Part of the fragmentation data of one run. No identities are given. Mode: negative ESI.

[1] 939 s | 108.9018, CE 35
57.588 96
65.366 71
66.255 83
67.030 100
69.285 69
71.660 61
73.736 79
91.768 70
92.678 70
103.000 86

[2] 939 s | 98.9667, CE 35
60.993 100
69.047 32
84.081 31
84.999 37

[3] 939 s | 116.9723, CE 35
55.402 33
59.013 100
60.434 35
73.029 63
75.008 51

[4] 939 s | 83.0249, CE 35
57.560 60
59.049 60
60.413 63
60.488 66
61.524 57
73.217 60
83.025 100

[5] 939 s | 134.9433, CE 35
58.039 51
59.013 100
100.893 46

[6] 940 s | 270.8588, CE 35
59.013 100
104.930 68
123.016 64
138.852 67
139.872 70
175.202 77
200.017 67

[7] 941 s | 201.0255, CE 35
53.323 10
59.014 100
81.288 11
87.528 10
94.018 10
145.351 10
173.543 23
201.026 13

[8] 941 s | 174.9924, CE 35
55.890 21
59.014 100
76.896 22
89.928 22
108.085 20

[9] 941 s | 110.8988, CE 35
69.102 100
69.983 71
81.867 81

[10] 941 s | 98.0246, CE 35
53.310 94
57.880 80
61.376 95
62.170 98
63.497 89
69.169 77
72.941 88
77.878 100

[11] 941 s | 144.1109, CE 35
61.988 100
62.039 43
95.969 42
108.950 36

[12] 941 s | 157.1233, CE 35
59.014 100

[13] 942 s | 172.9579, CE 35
57.068 39
61.249 39
68.740 38
76.111 41
76.161 43
84.173 40
94.141 40
104.345 45
115.701 45
154.947 100

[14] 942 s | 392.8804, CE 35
51.990 22
59.013 100
70.984 24
118.856 26
139.834 25
205.146 25
317.797 28

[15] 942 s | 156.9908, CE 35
59.014 100

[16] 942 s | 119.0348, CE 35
59.014 100

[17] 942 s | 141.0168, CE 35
59.014 100

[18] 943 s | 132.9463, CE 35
51.101 14
51.142 14
53.795 15
59.014 100
66.029 15
73.741 13
82.506 14
115.003 24

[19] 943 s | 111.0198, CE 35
57.539 29
71.439 32
111.019 100

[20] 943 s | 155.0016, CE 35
59.014 100
76.970 3

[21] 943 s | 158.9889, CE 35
59.014 100
60.017 3
61.018 5

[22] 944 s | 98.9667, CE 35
52.846 18
59.013 36
60.993 100

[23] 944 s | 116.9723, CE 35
59.013 100
69.664 35
72.489 31
73.029 40
90.465 31
99.925 41
112.760 27

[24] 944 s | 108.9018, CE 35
53.572 100
72.151 81
74.845 91
77.059 72
81.113 77
88.850 72

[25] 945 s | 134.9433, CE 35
59.013 100
60.975 43
73.008 48
99.925 71

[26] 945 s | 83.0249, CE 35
55.739 54
58.774 51
59.759 50
62.289 51
69.085 51
83.024 100

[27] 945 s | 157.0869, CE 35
59.014 100

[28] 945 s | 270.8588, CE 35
59.013 98
99.981 95
129.994 95
252.133 100

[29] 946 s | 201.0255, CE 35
59.014 100
103.969 9
107.109 9
161.160 9
181.858 10
182.960 9
183.103 10

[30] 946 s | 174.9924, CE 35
56.896 18
59.014 100
94.976 15
132.982 22

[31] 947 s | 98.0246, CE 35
50.494 100
51.226 82
69.280 83

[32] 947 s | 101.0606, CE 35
55.080 62
57.974 66
57.988 65
59.013 100

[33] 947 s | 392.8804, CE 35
59.013 100
68.937 21
83.896 20
87.866 19
108.053 20
235.224 22
321.836 19

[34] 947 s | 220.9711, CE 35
59.013 100
80.062 32
149.988 41
163.979 34
196.037 32

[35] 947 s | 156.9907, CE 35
59.014 100

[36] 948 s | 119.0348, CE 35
59.014 100

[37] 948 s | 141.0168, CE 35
59.014 100

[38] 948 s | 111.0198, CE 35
51.068 25
59.996 31
74.909 27
111.020 100

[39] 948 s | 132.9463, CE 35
51.957 18
57.903 19
58.026 19
59.013 100
59.015 19

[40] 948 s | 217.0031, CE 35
50.508 5
51.290 5
59.014 100
61.314 5
65.456 5
67.139 6
68.462 5
69.459 5
83.701 6
86.351 6
87.565 5
117.842 6
174.992 26

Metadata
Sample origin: Vibrio cholerae
MS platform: Thermo Fusion Orbitrap
This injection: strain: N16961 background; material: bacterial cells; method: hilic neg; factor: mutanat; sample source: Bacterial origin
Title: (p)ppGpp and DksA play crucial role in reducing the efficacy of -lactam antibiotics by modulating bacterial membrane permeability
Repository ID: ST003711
